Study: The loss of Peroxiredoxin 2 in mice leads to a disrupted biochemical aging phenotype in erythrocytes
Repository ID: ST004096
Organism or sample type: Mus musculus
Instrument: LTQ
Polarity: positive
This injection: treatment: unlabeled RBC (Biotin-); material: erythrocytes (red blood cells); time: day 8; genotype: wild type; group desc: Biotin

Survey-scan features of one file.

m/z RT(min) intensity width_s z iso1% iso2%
390.4 4.01 1.4e4 5 - - -
315.2 4.01 1.3e4 7 - - -
540.4 4.02 3.3e4 2 1 14 -
533.3 4.02 2.8e4 2 - - -
331.2 4.02 2.6e4 3 - - -
520.2 4.02 1.9e4 2 - - -
323.5 4.02 1.7e4 3 - - -
536.1 4.02 1.2e4 3 1 38 -
475.7 4.04 3.6e4 2 1 40 -
312.3 4.04 1.9e4 4 - - -
412.7 4.05 1.6e4 5 - - -
555.4 4.06 3.6e4 2 - - -
293.1 4.06 1.3e4 11 - - -
263.1 4.06 1.2e4 8 - - -
546.8 4.06 1.2e4 2 - - -
556.1 4.06 1.2e4 3 - - -
336.2 4.06 1.1e4 7 - - -
562.2 4.06 2.8e4 2 1 45 -
296.2 4.06 1.4e4 5 - - -
306.2 4.06 1.2e4 12 - - -
804.4 4.07 1.2e4 1 - - -
254.1 4.08 2.8e4 3 - - -
474.8 4.08 2.4e4 3 - - -
268.0 4.08 2.4e4 5 - - -
276.1 4.08 1.2e4 4 - - -
403.4 4.09 1.3e4 4 - - -
577.3 4.10 3.6e4 2 1 20 -
298.1 4.10 2.5e4 2 - - -
141.2 4.10 1.7e4 27 - - -
584.5 4.10 1.7e4 2 - - -
412.6 4.10 1.5e4 2 - - -
155.1 4.11 3.5e4 17 - - -
333.2 4.12 1.6e4 3 - - -
411.6 4.12 8.0e4 10 - - -
356.1 4.12 4.8e4 2 1 27 18
332.2 4.12 3.2e4 2 - - -
307.0 4.13 1.8e4 10 - - -
805.9 4.14 1.1e4 11 - - -
270.0 4.15 3.1e4 2 - - -
294.1 4.15 1.3e4 8 - - -
